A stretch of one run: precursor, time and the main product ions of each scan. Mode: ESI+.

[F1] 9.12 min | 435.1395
(369.0798,14)
(389.1060,27)
(407.1174,100)
(412.1224,26)
(430.1324,24)

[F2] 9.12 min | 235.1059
(111.0533,16)
(151.0387,45)
(235.1057,100)

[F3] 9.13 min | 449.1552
(299.0024,6)
(313.0192,10)
(327.0333,5)
(383.0959,7)
(403.1214,15)
(408.1265,13)
(421.1334,68)
(426.1384,100)
(444.1493,87)
(449.1537,12)

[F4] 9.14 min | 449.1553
(299.0018,12)
(313.0178,13)
(317.0109,5)
(327.0344,8)
(331.0301,5)
(365.0854,4)
(383.0967,11)
(403.1215,17)
(408.1259,12)
(421.1332,70)
(426.1385,100)
(444.1490,81)
(449.1541,16)

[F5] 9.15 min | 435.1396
(120.0967,4)
(149.1911,5)
(369.0805,13)
(389.1074,23)
(407.1173,100)
(412.1229,32)
(430.1326,26)

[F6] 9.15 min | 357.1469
(296.2942,77)
(357.1464,100)

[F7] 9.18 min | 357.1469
(296.2942,35)
(357.1463,100)

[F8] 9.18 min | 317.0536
(54.0596,1)
(58.0541,1)
(61.0560,1)
(67.8831,1)
(133.1153,1)
(150.1213,1)
(154.9574,1)
(159.0643,2)
(198.0391,1)
(217.1068,2)
(220.1252,2)
(317.0529,100)

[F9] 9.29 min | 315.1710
(114.9613,4)
(153.1024,4)
(154.1085,50)
(155.1122,4)
(170.0856,92)
(171.0892,7)
(186.1649,4)
(315.1709,100)

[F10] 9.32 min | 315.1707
(114.9611,3)
(153.1022,3)
(154.1084,32)
(170.0855,66)
(186.1648,3)
(315.1707,100)

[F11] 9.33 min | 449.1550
(383.0967,9)
(403.1225,23)
(408.1266,11)
(421.1336,82)
(422.1364,4)
(426.1388,100)
(427.1416,6)
(444.1495,74)
(445.1530,4)
(449.1540,15)

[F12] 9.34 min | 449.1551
(243.0469,14)
(257.0616,18)
(271.0788,14)
(383.0983,6)
(401.1075,5)
(403.1223,21)
(408.1246,22)
(421.1331,100)
(426.1381,99)
(444.1489,96)
(449.1533,15)

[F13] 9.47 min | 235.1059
(111.0533,18)
(151.0388,46)
(235.1058,100)

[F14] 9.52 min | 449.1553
(383.0966,15)
(385.1110,4)
(403.1227,38)
(421.1335,100)
(426.1385,15)
(444.1497,10)

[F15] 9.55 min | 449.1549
(383.0968,15)
(385.1110,5)
(403.1229,38)
(421.1336,100)
(426.1388,17)
(444.1499,12)

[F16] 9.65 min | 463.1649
(397.1125,13)
(417.1377,22)
(422.1427,6)
(435.1491,100)
(440.1544,51)
(458.1651,47)
(463.1639,9)

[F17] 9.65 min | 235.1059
(111.0534,17)
(151.0388,49)
(235.1059,100)

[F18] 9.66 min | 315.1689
(114.9611,3)
(153.1020,3)
(154.1082,36)
(170.0854,67)
(186.1643,4)
(315.1705,100)

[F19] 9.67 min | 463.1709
(397.1126,12)
(417.1383,25)
(422.1426,9)
(435.1490,100)
(440.1542,64)
(458.1650,58)
(463.1679,11)

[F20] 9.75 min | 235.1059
(111.0534,16)
(151.0389,46)
(235.1059,100)

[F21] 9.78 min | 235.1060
(111.0533,16)
(151.0387,46)
(235.1058,100)

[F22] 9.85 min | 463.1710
(397.1124,10)
(417.1381,25)
(422.1421,9)
(435.1492,100)
(436.1521,7)
(440.1543,67)
(441.1575,6)
(458.1651,51)
(459.1694,4)
(463.1704,11)

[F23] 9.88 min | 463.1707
(397.1123,13)
(417.1385,27)
(422.1428,5)
(435.1492,100)
(440.1543,42)
(458.1653,30)
(463.1707,7)

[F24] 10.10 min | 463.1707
(381.1139,6)
(397.1122,16)
(399.1263,9)
(417.1381,48)
(435.1487,100)
(440.1540,13)
(458.1658,7)

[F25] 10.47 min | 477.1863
(279.0622,5)
(411.1275,10)
(417.2086,5)
(431.1535,19)
(436.1580,5)
(447.2193,5)
(449.1646,100)
(454.1697,43)
(472.1806,39)
(477.1830,5)

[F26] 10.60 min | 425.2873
(247.1483,1)
(425.2867,100)

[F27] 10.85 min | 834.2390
(91.0570,30)
(167.0552,65)
(225.0431,34)
(239.0946,84)
(240.0957,20)
(299.0611,100)
(300.0612,40)
(301.0583,43)
(355.0692,91)
(356.0695,43)
(357.0668,56)
(359.0281,53)
(360.0288,22)
(361.0254,30)

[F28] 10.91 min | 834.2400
(91.0571,26)
(167.0552,51)
(225.0425,25)
(239.0948,77)
(240.0954,22)
(299.0612,100)
(300.0619,33)
(301.0588,39)
(355.0692,80)
(356.0700,39)
(357.0672,52)
(359.0278,46)
(360.0290,21)
(361.0260,24)

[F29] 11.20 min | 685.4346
(670.4050,1)
(685.4345,100)

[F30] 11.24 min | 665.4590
(384.3227,6)
(439.2008,6)
(440.2059,12)
(441.2082,16)
(495.2646,12)
(496.2680,77)
(497.2712,100)
(552.3293,21)
(553.3339,48)

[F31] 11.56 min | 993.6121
(129.0540,2)
(147.0639,3)
(201.1118,3)
(313.2370,7)
(371.9871,2)
(481.2769,17)
(482.2768,3)
(535.3238,14)
(536.3211,3)
(681.3775,13)
(682.3749,3)
(735.4157,5)
(906.1127,2)
(993.6104,100)

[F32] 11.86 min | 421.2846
(58.0897,5)
(65.9292,5)
(93.0630,5)
(146.9811,24)
(203.0455,7)
(221.0549,8)
(251.0811,61)
(294.0707,8)
(308.1531,28)
(309.1597,36)
(321.1428,56)
(350.1978,100)
(419.0681,9)
(421.2795,64)

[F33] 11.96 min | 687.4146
(481.2467,4)
(482.2507,1)
(497.2784,1)
(672.3971,1)
(687.4141,100)

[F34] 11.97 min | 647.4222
(479.2340,23)
(480.2368,6)
(535.2962,100)
(536.2993,33)
(591.3588,87)
(592.3622,32)
(647.4209,82)

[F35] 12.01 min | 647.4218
(61.9862,3)
(120.8404,3)
(120.9995,3)
(150.1596,3)
(158.9072,3)
(390.1749,3)
(456.8882,3)
(479.2295,10)
(501.1570,3)
(519.2552,4)
(535.2958,28)
(591.3578,26)
(595.5154,3)
(647.4180,100)

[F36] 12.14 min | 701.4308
(686.4008,1)
(701.4294,100)

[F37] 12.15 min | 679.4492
(493.2494,37)
(495.2645,17)
(549.3118,100)
(551.3268,7)
(605.3748,52)
(661.4373,10)

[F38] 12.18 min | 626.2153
(125.1382,30)
(186.1332,29)
(223.0654,32)
(241.1797,32)
(255.2338,33)
(269.2478,56)
(283.2634,70)
(299.0640,73)
(355.0709,100)
(359.0293,75)
(368.9699,34)
(487.2380,33)
(501.3471,30)
(536.3517,30)

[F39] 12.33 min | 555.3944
(263.1978,6)
(313.1803,36)
(314.1839,55)
(315.1773,100)

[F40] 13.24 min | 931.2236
(91.9225,2)
(92.8882,2)
(201.2533,2)
(215.1203,2)
(247.2418,2)
(248.8151,2)
(250.0211,2)
(261.1274,2)
(311.2961,2)
(332.9438,2)
(333.8281,2)
(638.2618,2)
(917.5593,2)
(931.2222,100)

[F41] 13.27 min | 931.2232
(53.9298,3)
(70.9400,3)
(80.9030,4)
(86.0855,3)
(100.1295,3)
(115.9042,3)
(129.9839,3)
(148.9450,5)
(196.0226,3)
(230.2059,5)
(241.7573,3)
(864.8374,4)
(931.2217,100)

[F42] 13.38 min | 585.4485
(77.0625,6)
(89.0464,5)
(89.0599,11)
(94.8674,7)
(120.8633,6)
(133.0863,13)
(249.2787,7)
(263.8312,6)
(319.7592,6)
(484.1004,6)
(514.2530,6)
(585.4435,100)

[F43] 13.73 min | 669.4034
(149.9329,1)
(216.2030,1)
(243.9424,1)
(283.2629,14)
(284.2656,7)
(311.2937,14)
(312.2975,7)
(399.2740,1)
(410.3084,1)
(411.9297,1)
(581.0098,1)
(629.1384,1)
(657.9503,1)
(669.4034,100)

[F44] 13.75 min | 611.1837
(91.0570,32)
(167.0550,30)
(239.0946,54)
(240.0956,30)
(285.0090,21)
(286.0090,17)
(299.0612,40)
(300.0620,39)
(304.0196,12)
(355.0692,76)
(356.0700,100)
(373.0805,14)
(374.0807,18)
(419.9958,19)

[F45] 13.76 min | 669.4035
(63.8878,2)
(93.9383,3)
(127.0144,2)
(283.2633,16)
(284.2661,13)
(311.2938,15)
(312.2968,17)
(355.1275,3)
(391.3126,2)
(435.8751,3)
(505.2371,3)
(656.8234,3)
(665.6169,3)
(669.4035,100)

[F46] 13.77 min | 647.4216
(60.0294,5)
(181.0831,6)
(205.8126,6)
(271.9224,7)
(315.0403,5)
(321.1707,6)
(415.6754,6)
(423.1699,24)
(440.9208,6)
(475.3373,11)
(479.2330,100)
(535.2951,53)
(580.7347,5)
(591.3563,14)

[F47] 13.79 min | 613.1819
(91.0570,63)
(167.0549,32)
(239.0947,59)
(240.0954,47)
(241.0916,43)
(299.0613,28)
(300.0616,42)
(301.0586,41)
(302.0601,29)
(355.0692,35)
(356.0699,87)
(357.0674,100)
(358.0678,99)
(421.9923,22)

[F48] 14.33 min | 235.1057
(111.0532,18)
(113.9630,4)
(131.9737,6)
(151.0385,48)
(224.9275,2)
(229.9271,3)
(235.1055,100)

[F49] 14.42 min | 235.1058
(111.0531,17)
(113.9632,3)
(131.9739,4)
(151.0385,46)
(224.9264,2)
(229.9268,3)
(235.1054,100)

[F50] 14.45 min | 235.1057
(111.0533,17)
(113.9636,3)
(131.9740,5)
(151.0387,50)
(224.9270,2)
(229.9267,3)
(235.1058,100)

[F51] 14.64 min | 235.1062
(111.0534,16)
(113.9638,2)
(131.9743,3)
(151.0390,50)
(229.9268,3)
(235.1060,100)

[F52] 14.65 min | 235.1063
(111.0533,15)
(113.9633,2)
(131.9740,3)
(151.0388,46)
(229.9267,2)
(235.1059,100)

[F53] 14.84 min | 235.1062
(111.0533,15)
(131.9739,3)
(151.0388,45)
(229.9271,3)
(235.1058,100)

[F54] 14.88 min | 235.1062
(111.0532,17)
(113.9633,2)
(131.9739,3)
(151.0387,46)
(229.9267,3)
(235.1056,100)

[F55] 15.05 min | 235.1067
(111.0534,15)
(151.0388,44)
(235.1059,100)

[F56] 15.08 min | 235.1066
(111.0533,16)
(151.0387,46)
(235.1057,100)

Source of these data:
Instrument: LTQ Orbitrap Elite
Study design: Coastal water and aerosol samples were collected near a sewage-polluted river mouth and at a reference site to test whether coastal water pollution transfers to air in sea spray aerosol. Non-targeted LC-MS/MS was used to find chemical links between polluted water and aerosol.
Sample: run type: blank
Data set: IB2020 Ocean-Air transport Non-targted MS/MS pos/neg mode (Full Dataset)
